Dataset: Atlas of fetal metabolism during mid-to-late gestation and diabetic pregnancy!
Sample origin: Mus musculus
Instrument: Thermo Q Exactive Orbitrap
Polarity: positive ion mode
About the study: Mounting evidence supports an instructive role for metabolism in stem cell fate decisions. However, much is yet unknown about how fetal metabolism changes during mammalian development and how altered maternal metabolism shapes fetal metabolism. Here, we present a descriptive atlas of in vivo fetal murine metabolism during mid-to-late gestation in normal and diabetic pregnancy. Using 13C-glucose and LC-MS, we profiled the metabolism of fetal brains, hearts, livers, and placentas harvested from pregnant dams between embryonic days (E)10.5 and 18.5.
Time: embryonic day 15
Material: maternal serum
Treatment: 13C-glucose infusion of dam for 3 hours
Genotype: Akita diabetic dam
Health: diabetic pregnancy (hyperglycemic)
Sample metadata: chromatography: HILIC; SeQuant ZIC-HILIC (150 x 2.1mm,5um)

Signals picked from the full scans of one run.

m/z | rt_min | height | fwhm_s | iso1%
344.184 | 10.96 | 7.7e4 | 20 | 13
177.087 | 10.96 | 3.8e4 | 24 | -
171.053 | 10.96 | 2.1e4 | 17 | -
467.064 | 10.96 | 1.9e4 | 17 | -
357.248 | 10.96 | 1.9e4 | 27 | -
447.155 | 10.96 | 6.6e3 | 14 | -
331.146 | 10.96 | 6.1e3 | 62 | -
155.079 | 11.02 | 3.0e5 | 20 | 6
133.114 | 11.02 | 7.0e4 | 20 | 9
133.137 | 11.02 | 6.4e4 | 20 | -
133.081 | 11.02 | 6.3e4 | 14 | -
163.107 | 11.02 | 5.2e4 | 27 | -
134.094 | 11.02 | 4.6e4 | 20 | -
133.055 | 11.02 | 4.4e4 | 20 | -
265.186 | 11.02 | 4.2e4 | 17 | -
133.092 | 11.02 | 4.2e4 | 17 | -
70.066 | 11.02 | 2.3e4 | 24 | -
253.055 | 11.02 | 1.8e4 | 20 | -
369.087 | 11.02 | 1.7e4 | 20 | -
133.087 | 11.02 | 1.7e4 | 17 | -
116.104 | 11.02 | 1.5e4 | 17 | -
133.105 | 11.02 | 1.0e4 | 17 | -
116.075 | 11.02 | 1.0e4 | 17 | -
185.089 | 11.02 | 7.4e3 | 14 | -
211.074 | 11.02 | 6.5e3 | 14 | -
138.053 | 11.02 | 6.5e3 | 20 | -
410.998 | 11.02 | 6.0e3 | 14 | -
117.070 | 11.02 | 4.2e3 | 49 | -
177.061 | 11.08 | 4.6e4 | 21 | -
275.037 | 11.08 | 1.6e4 | 17 | -
217.053 | 11.08 | 8.6e3 | 17 | -
177.123 | 11.08 | 7.6e3 | 17 | -
207.124 | 11.08 | 4.5e3 | 49 | -
202.107 | 11.08 | 4.1e3 | 46 | -
151.086 | 11.08 | 3.9e3 | 21 | -
334.974 | 11.13 | 1.9e4 | 34 | -
218.149 | 11.13 | 6.3e3 | 17 | -
274.953 | 11.13 | 4.9e3 | 21 | -
72.081 | 11.13 | 4.7e3 | 14 | -
127.112 | 11.13 | 3.8e3 | 46 | -
258.979 | 11.19 | 1.9e4 | 52 | -
356.955 | 11.19 | 9.4e3 | 46 | -
266.159 | 11.19 | 8.2e3 | 35 | -
337.048 | 11.19 | 7.6e3 | 56 | -
330.072 | 11.19 | 7.2e3 | 83 | -
412.951 | 11.19 | 5.2e3 | 21 | -
189.134 | 11.25 | 1.6e5 | 28 | 7
108.081 | 11.25 | 3.8e3 | 28 | -
375.136 | 11.31 | 2.1e4 | 25 | -
212.012 | 11.31 | 1.8e4 | 28 | -
161.184 | 11.31 | 1.6e4 | 21 | -
353.025 | 11.31 | 8.7e3 | 53 | -
397.118 | 11.31 | 6.6e3 | 14 | -
212.137 | 11.31 | 4.6e3 | 18 | -
154.086 | 11.31 | 4.4e3 | 53 | -
183.138 | 11.31 | 4.4e3 | 32 | -
155.143 | 11.31 | 4.0e3 | 50 | -
183.110 | 11.37 | 1.8e5 | 25 | 7
205.092 | 11.37 | 5.4e4 | 25 | -
281.086 | 11.37 | 4.0e4 | 21 | -
372.215 | 11.37 | 3.5e4 | 21 | 19
162.125 | 11.37 | 2.9e4 | 25 | -
144.102 | 11.37 | 2.2e4 | 32 | -
303.068 | 11.37 | 1.6e4 | 25 | -
205.118 | 11.37 | 1.2e4 | 25 | -
199.084 | 11.37 | 9.7e3 | 18 | -
245.084 | 11.37 | 7.5e3 | 18 | -
116.107 | 11.37 | 6.8e3 | 38 | -
188.139 | 11.37 | 6.6e3 | 21 | -
359.063 | 11.37 | 6.6e3 | 14 | -
200.128 | 11.37 | 3.7e3 | 50 | -
161.181 | 11.43 | 2.5e4 | 21 | -
161.137 | 11.43 | 1.0e4 | 18 | -
161.139 | 11.43 | 7.5e3 | 18 | -
183.101 | 11.43 | 6.0e3 | 43 | -
166.097 | 11.43 | 4.8e3 | 49 | -
126.055 | 11.49 | 4.9e3 | 50 | -
187.132 | 11.49 | 4.3e3 | 32 | -
227.200 | 11.49 | 3.6e3 | 43 | -
250.037 | 11.55 | 5.6e4 | 21 | 13
157.170 | 11.55 | 6.9e3 | 56 | -
177.102 | 11.55 | 5.4e3 | 32 | -
193.143 | 11.55 | 3.8e3 | 32 | -
187.096 | 11.55 | 3.7e3 | 28 | -
200.164 | 11.55 | 3.3e3 | 35 | -
203.150 | 11.60 | 1.8e4 | 25 | -
158.922 | 11.60 | 1.5e4 | 49 | -
272.019 | 11.60 | 1.5e4 | 21 | -
262.906 | 11.60 | 1.1e4 | 43 | -
354.035 | 11.60 | 1.0e4 | 46 | -
410.030 | 11.60 | 8.0e3 | 50 | -
198.000 | 11.60 | 7.5e3 | 46 | -
302.916 | 11.60 | 7.0e3 | 25 | -
492.987 | 11.60 | 5.1e3 | 50 | -
216.066 | 11.60 | 4.6e3 | 39 | -
184.920 | 11.60 | 4.4e3 | 21 | -
142.948 | 11.66 | 1.1e5 | 49 | -
164.930 | 11.66 | 4.3e4 | 46 | -
220.925 | 11.66 | 2.9e4 | 46 | -
198.943 | 11.66 | 1.6e4 | 53 | -
261.120 | 11.66 | 1.5e4 | 49 | -
256.058 | 11.66 | 1.5e4 | 46 | -
202.068 | 11.66 | 1.3e4 | 46 | -
297.960 | 11.66 | 1.1e4 | 39 | -
240.924 | 11.66 | 1.1e4 | 46 | -
319.160 | 11.66 | 1.0e4 | 28 | -
180.903 | 11.66 | 8.9e3 | 39 | -
242.906 | 11.66 | 8.4e3 | 36 | -
375.937 | 11.66 | 7.4e3 | 39 | -
209.068 | 11.66 | 7.1e3 | 46 | -
203.052 | 11.66 | 7.0e3 | 39 | -
280.934 | 11.66 | 5.3e3 | 32 | -
300.200 | 11.66 | 5.1e3 | 21 | -
273.959 | 11.66 | 4.9e3 | 32 | -
201.123 | 11.66 | 4.6e3 | 49 | -
276.920 | 11.66 | 4.5e3 | 39 | -
172.109 | 11.66 | 4.1e3 | 36 | -
78.956 | 11.66 | 4.1e3 | 43 | -
181.122 | 11.66 | 4.1e3 | 43 | -
378.901 | 11.66 | 3.6e3 | 18 | -
128.953 | 11.72 | 4.4e4 | 46 | -
193.094 | 11.72 | 3.2e4 | 56 | -
144.927 | 11.72 | 2.4e4 | 42 | -
168.946 | 11.72 | 1.5e4 | 42 | -
396.915 | 11.72 | 1.1e4 | 39 | -
391.959 | 11.72 | 1.1e4 | 42 | -
236.072 | 11.72 | 1.0e4 | 79 | -
322.909 | 11.72 | 9.9e3 | 28 | -
380.893 | 11.72 | 8.9e3 | 29 | -
313.982 | 11.72 | 8.8e3 | 36 | -
300.891 | 11.72 | 7.9e3 | 43 | -
274.993 | 11.72 | 6.5e3 | 43 | -
212.033 | 11.72 | 6.3e3 | 39 | -
402.874 | 11.72 | 6.3e3 | 25 | -
219.983 | 11.72 | 5.9e3 | 39 | -
244.932 | 11.72 | 5.8e3 | 21 | -
166.975 | 11.72 | 5.8e3 | 39 | -
324.898 | 11.72 | 5.6e3 | 25 | -
295.972 | 11.72 | 5.5e3 | 21 | -
250.993 | 11.72 | 5.4e3 | 36 | -
183.974 | 11.72 | 5.2e3 | 32 | -
315.148 | 11.72 | 5.2e3 | 46 | -
346.981 | 11.72 | 5.1e3 | 29 | -
246.921 | 11.72 | 5.1e3 | 18 | -
351.936 | 11.72 | 4.9e3 | 29 | -
160.108 | 11.72 | 4.8e3 | 28 | -
251.977 | 11.72 | 4.7e3 | 32 | -
320.927 | 11.72 | 4.5e3 | 32 | -
201.972 | 11.72 | 4.5e3 | 21 | -
160.075 | 11.72 | 4.2e3 | 21 | -
120.972 | 11.72 | 4.1e3 | 18 | -
242.999 | 11.72 | 3.8e3 | 14 | -
213.184 | 11.72 | 3.7e3 | 18 | -
197.016 | 11.78 | 1.1e4 | 56 | -
400.886 | 11.78 | 9.8e3 | 29 | -
413.117 | 11.78 | 9.1e3 | 21 | -
203.006 | 11.78 | 8.9e3 | 46 | -
141.051 | 11.78 | 8.9e3 | 46 | -
318.938 | 11.78 | 6.4e3 | 29 | -
122.006 | 11.78 | 5.6e3 | 32 | -
325.159 | 11.84 | 2.3e4 | 21 | -
84.081 | 11.90 | 4.7e4 | 14 | -
231.068 | 11.90 | 3.0e4 | 10 | -
284.196 | 11.90 | 1.2e4 | 28 | -
345.048 | 11.96 | 1.8e4 | 37 | -
137.028 | 11.96 | 1.2e4 | 21 | -
147.100 | 12.01 | 1.3e5 | 30 | -
267.071 | 12.01 | 8.5e4 | 33 | -
147.085 | 12.01 | 5.1e4 | 30 | -
315.186 | 12.01 | 4.1e4 | 30 | -
260.171 | 12.01 | 3.2e4 | 17 | -
257.152 | 12.01 | 2.5e4 | 44 | -
383.102 | 12.01 | 1.4e4 | 30 | -
212.175 | 12.01 | 1.3e4 | 21 | -
457.139 | 12.01 | 1.2e4 | 27 | -
191.076 | 12.07 | 3.7e5 | 37 | 7
147.088 | 12.07 | 2.5e5 | 17 | -
185.068 | 12.07 | 2.4e5 | 27 | 5
147.104 | 12.07 | 1.6e5 | 24 | -
147.137 | 12.07 | 1.5e5 | 24 | -
246.180 | 12.07 | 8.5e4 | 20 | -
361.120 | 12.07 | 4.6e4 | 33 | -
435.158 | 12.07 | 4.3e4 | 30 | -
463.279 | 12.07 | 3.5e4 | 17 | -
204.134 | 12.07 | 2.9e4 | 20 | -
74.024 | 12.07 | 2.8e4 | 23 | -
317.217 | 12.07 | 2.8e4 | 27 | -
130.090 | 12.07 | 2.4e4 | 17 | -
397.190 | 12.07 | 2.3e4 | 17 | -
212.104 | 12.07 | 2.2e4 | 69 | -
527.249 | 12.07 | 2.2e4 | 23 | -
391.184 | 12.07 | 1.9e4 | 20 | -
169.070 | 12.07 | 1.9e4 | 27 | -
331.173 | 12.07 | 1.6e4 | 24 | -
559.267 | 12.07 | 1.6e4 | 20 | -
505.268 | 12.07 | 1.5e4 | 20 | -
156.102 | 12.07 | 1.2e4 | 306 | -
158.096 | 12.07 | 1.1e4 | 120 | -
139.111 | 12.07 | 1.1e4 | 377 | -
673.226 | 12.07 | 1.1e4 | 40 | -
84.081 | 12.13 | 2.7e5 | 17 | -
337.181 | 12.13 | 2.4e5 | 27 | 15
129.102 | 12.13 | 2.1e5 | 20 | 11
475.168 | 12.13 | 6.3e4 | 23 | -
207.050 | 12.13 | 5.4e4 | 30 | -
609.385 | 12.13 | 4.6e4 | 17 | -
461.291 | 12.13 | 3.9e4 | 23 | -
413.176 | 12.13 | 3.6e4 | 24 | -
483.287 | 12.13 | 3.0e4 | 20 | -
631.366 | 12.13 | 2.7e4 | 17 | -
207.091 | 12.13 | 2.7e4 | 33 | -
380.181 | 12.13 | 2.7e4 | 27 | -
402.163 | 12.13 | 2.4e4 | 30 | -
515.160 | 12.13 | 2.2e4 | 17 | -
493.178 | 12.13 | 2.1e4 | 17 | -
335.185 | 12.13 | 2.1e4 | 20 | -
131.083 | 12.13 | 1.9e4 | 20 | -
561.256 | 12.13 | 1.8e4 | 20 | -
501.163 | 12.13 | 1.8e4 | 17 | -
157.122 | 12.13 | 1.7e4 | 381 | -
153.127 | 12.13 | 1.5e4 | 377 | -
101.108 | 12.13 | 1.4e4 | 17 | -
385.243 | 12.13 | 1.0e4 | 23 | -
104.071 | 12.18 | 2.8e5 | 20 | -
359.163 | 12.18 | 8.9e4 | 30 | -
174.123 | 12.18 | 7.8e4 | 20 | -
289.052 | 12.18 | 4.4e4 | 40 | -
130.069 | 12.18 | 4.3e4 | 27 | -
340.189 | 12.18 | 4.1e4 | 23 | -
130.048 | 12.18 | 4.0e4 | 20 | -
212.084 | 12.18 | 3.4e4 | 60 | -
447.032 | 12.18 | 3.3e4 | 33 | -
112.076 | 12.18 | 3.3e4 | 23 | -
555.134 | 12.18 | 2.6e4 | 23 | -
581.249 | 12.18 | 2.6e4 | 20 | -
169.037 | 12.18 | 1.9e4 | 20 | -
353.155 | 12.18 | 1.7e4 | 17 | -
375.137 | 12.18 | 1.6e4 | 23 | -
170.091 | 12.18 | 1.3e4 | 20 | -
142.122 | 12.18 | 1.0e4 | 24 | -
147.098 | 12.24 | 9.0e4 | 27 | -
413.163 | 12.24 | 4.8e4 | 27 | -
469.014 | 12.24 | 1.8e4 | 33 | -
143.081 | 12.24 | 1.7e4 | 270 | -
337.170 | 12.24 | 1.5e4 | 27 | -
273.067 | 12.24 | 1.5e4 | 30 | -
595.125 | 12.24 | 1.4e4 | 20 | -
351.044 | 12.24 | 1.4e4 | 30 | -
416.026 | 12.24 | 1.1e4 | 13 | -
525.009 | 12.24 | 1.1e4 | 23 | -
147.127 | 12.29 | 6.1e4 | 27 | -
369.055 | 12.29 | 3.8e4 | 37 | -
173.109 | 12.29 | 3.8e4 | 33 | -
347.073 | 12.29 | 2.2e4 | 33 | -
210.108 | 12.29 | 2.1e4 | 33 | -
251.134 | 12.29 | 2.0e4 | 37 | -
225.089 | 12.29 | 1.6e4 | 37 | -
147.063 | 12.35 | 1.5e5 | 16 | -
209.074 | 12.35 | 1.9e4 | 13 | -
128.070 | 12.35 | 1.8e4 | 88 | -
285.068 | 12.35 | 1.4e4 | 37 | -
104.071 | 12.40 | 3.3e5 | 20 | -
231.069 | 12.40 | 3.2e4 | 20 | -
363.045 | 12.40 | 2.2e4 | 40 | -
167.081 | 12.40 | 9.5e3 | 13 | -
401.246 | 12.45 | 9.5e3 | 213 | -
175.133 | 12.51 | 5.3e4 | 27 | -
343.205 | 12.51 | 3.0e4 | 17 | -
365.187 | 12.51 | 2.4e4 | 20 | -
180.101 | 12.51 | 1.1e4 | 54 | -
227.211 | 12.51 | 1.1e4 | 374 | -
136.105 | 12.51 | 9.2e3 | 240 | -
117.102 | 12.51 | 8.2e3 | 244 | -
175.180 | 12.57 | 2.9e5 | 30 | 8
175.110 | 12.57 | 2.7e5 | 20 | -
175.055 | 12.57 | 2.2e5 | 17 | 12
175.129 | 12.57 | 1.1e5 | 30 | -
175.103 | 12.57 | 1.1e5 | 17 | -
175.136 | 12.57 | 7.4e4 | 17 | -
175.131 | 12.57 | 6.2e4 | 27 | -
317.059 | 12.57 | 3.5e4 | 23 | -
168.123 | 12.57 | 2.0e4 | 306 | -
475.038 | 12.57 | 1.9e4 | 20 | -
235.097 | 12.57 | 1.7e4 | 17 | -
107.070 | 12.57 | 1.7e4 | 291 | -
389.126 | 12.57 | 1.6e4 | 17 | -
217.081 | 12.57 | 1.6e4 | 149 | -
157.108 | 12.57 | 1.6e4 | 20 | -
142.086 | 12.57 | 1.4e4 | 244 | -
169.133 | 12.57 | 1.4e4 | 253 | -
193.133 | 12.57 | 1.2e4 | 223 | -
73.063 | 12.57 | 1.2e4 | 34 | -
118.069 | 12.57 | 1.2e4 | 247 | -
117.070 | 12.57 | 1.1e4 | 234 | -
191.127 | 12.57 | 1.1e4 | 130 | -
192.159 | 12.57 | 1.0e4 | 17 | -
181.122 | 12.57 | 1.0e4 | 68 | -
174.127 | 12.57 | 9.0e3 | 240 | -
200.183 | 12.57 | 8.2e3 | 234 | -
123.117 | 12.57 | 8.1e3 | 244 | -
349.229 | 12.62 | 3.4e5 | 17 | 14
386.205 | 12.62 | 3.1e5 | 20 | 14
219.082 | 12.62 | 2.2e5 | 23 | 9
371.211 | 12.62 | 2.2e5 | 20 | 15
158.092 | 12.62 | 1.7e5 | 27 | -
219.108 | 12.62 | 1.4e5 | 20 | 9
213.074 | 12.62 | 7.6e4 | 20 | -
70.065 | 12.62 | 7.2e4 | 20 | -
295.077 | 12.62 | 6.3e4 | 23 | -
393.193 | 12.62 | 5.7e4 | 17 | -
130.097 | 12.62 | 4.4e4 | 23 | -
201.115 | 12.62 | 3.9e4 | 20 | -
238.114 | 12.62 | 3.8e4 | 23 | -
179.090 | 12.62 | 3.6e4 | 23 | -
523.340 | 12.62 | 3.3e4 | 13 | -
235.056 | 12.62 | 3.2e4 | 23 | -
180.159 | 12.62 | 3.2e4 | 309 | -
545.322 | 12.62 | 2.9e4 | 13 | -
408.187 | 12.62 | 2.4e4 | 20 | -
253.096 | 12.62 | 2.3e4 | 30 | -
146.980 | 12.62 | 2.2e4 | 267 | -
237.080 | 12.62 | 2.0e4 | 23 | -
154.044 | 12.62 | 2.0e4 | 277 | -
180.074 | 12.62 | 1.9e4 | 17 | -
379.051 | 12.62 | 1.9e4 | 17 | -
391.051 | 12.62 | 1.5e4 | 20 | -
174.112 | 12.62 | 1.5e4 | 316 | -
141.091 | 12.62 | 1.5e4 | 257 | -
469.188 | 12.62 | 1.3e4 | 13 | -
256.174 | 12.62 | 1.2e4 | 250 | -
115.075 | 12.62 | 1.0e4 | 237 | -
198.112 | 12.62 | 9.2e3 | 79 | -
191.110 | 12.62 | 8.6e3 | 227 | -
175.058 | 12.68 | 3.6e5 | 27 | 8
175.142 | 12.68 | 2.4e5 | 13 | 14
175.150 | 12.68 | 1.0e5 | 23 | -
175.086 | 12.68 | 8.2e4 | 27 | 22
212.011 | 12.68 | 3.9e4 | 68 | -
179.063 | 12.68 | 2.5e4 | 384 | -
259.075 | 12.68 | 2.2e4 | 20 | -
195.087 | 12.68 | 1.8e4 | 264 | -
313.074 | 12.68 | 1.5e4 | 17 | -
213.159 | 12.68 | 1.4e4 | 253 | -
166.086 | 12.68 | 9.8e3 | 237 | -
257.168 | 12.68 | 9.5e3 | 227 | -
201.159 | 12.68 | 8.5e3 | 237 | -
212.061 | 12.74 | 4.2e4 | 99 | -
175.082 | 12.74 | 2.0e4 | 20 | -
252.143 | 12.74 | 1.9e4 | 250 | -
223.096 | 12.74 | 1.8e4 | 277 | -
192.167 | 12.74 | 1.5e4 | 250 | -
130.050 | 12.74 | 1.5e4 | 264 | -
115.095 | 12.74 | 8.7e3 | 234 | -
90.092 | 12.79 | 1.5e4 | 250 | -
212.051 | 12.79 | 1.2e4 | 27 | -
160.133 | 12.79 | 1.1e4 | 244 | -
144.982 | 12.84 | 3.9e4 | 283 | -
177.112 | 12.84 | 2.0e4 | 135 | -
204.123 | 12.84 | 1.1e4 | 223 | -
212.164 | 12.84 | 9.0e3 | 193 | -
277.198 | 12.90 | 1.2e4 | 247 | -
177.148 | 12.90 | 8.7e3 | 211 | -
173.128 | 12.90 | 7.5e3 | 211 | -
391.959 | 12.96 | 2.5e4 | 110 | -
189.122 | 12.96 | 1.9e4 | 31 | -
236.998 | 12.96 | 1.7e4 | 227 | -
336.914 | 12.96 | 1.1e4 | 14 | -
295.972 | 12.96 | 1.1e4 | 66 | -
189.113 | 12.96 | 1.1e4 | 45 | -
186.112 | 12.96 | 9.0e3 | 72 | -
173.117 | 12.96 | 8.5e3 | 211 | -
202.143 | 12.96 | 7.6e3 | 214 | -
129.066 | 12.96 | 6.5e3 | 210 | -
184.966 | 12.96 | 6.0e3 | 42 | -
190.131 | 13.01 | 8.5e4 | 24 | -
189.162 | 13.01 | 5.7e4 | 17 | -
212.105 | 13.01 | 2.6e4 | 35 | -
233.098 | 13.01 | 2.0e4 | 24 | -
400.222 | 13.01 | 2.0e4 | 24 | -
309.093 | 13.01 | 1.3e4 | 27 | -
212.066 | 13.01 | 1.2e4 | 42 | -
244.117 | 13.01 | 8.1e3 | 207 | -
184.133 | 13.01 | 7.8e3 | 211 | -
324.898 | 13.01 | 7.8e3 | 101 | -
365.206 | 13.01 | 7.5e3 | 193 | -
165.113 | 13.01 | 6.8e3 | 84 | -
320.927 | 13.01 | 6.4e3 | 73 | -
211.116 | 13.07 | 8.2e4 | 24 | -
212.177 | 13.07 | 3.9e4 | 77 | -
144.113 | 13.07 | 3.5e4 | 24 | -
244.932 | 13.07 | 1.4e4 | 132 | -
233.124 | 13.07 | 1.1e4 | 20 | -
172.107 | 13.07 | 1.0e4 | 17 | -
142.122 | 13.07 | 7.9e3 | 214 | -
200.128 | 13.07 | 6.3e3 | 204 | -
189.066 | 13.13 | 4.9e4 | 31 | -
189.152 | 13.13 | 1.1e4 | 17 | -
246.133 | 13.13 | 1.0e4 | 237 | -
300.928 | 13.13 | 8.8e3 | 49 | -
262.943 | 13.13 | 7.2e3 | 52 | -
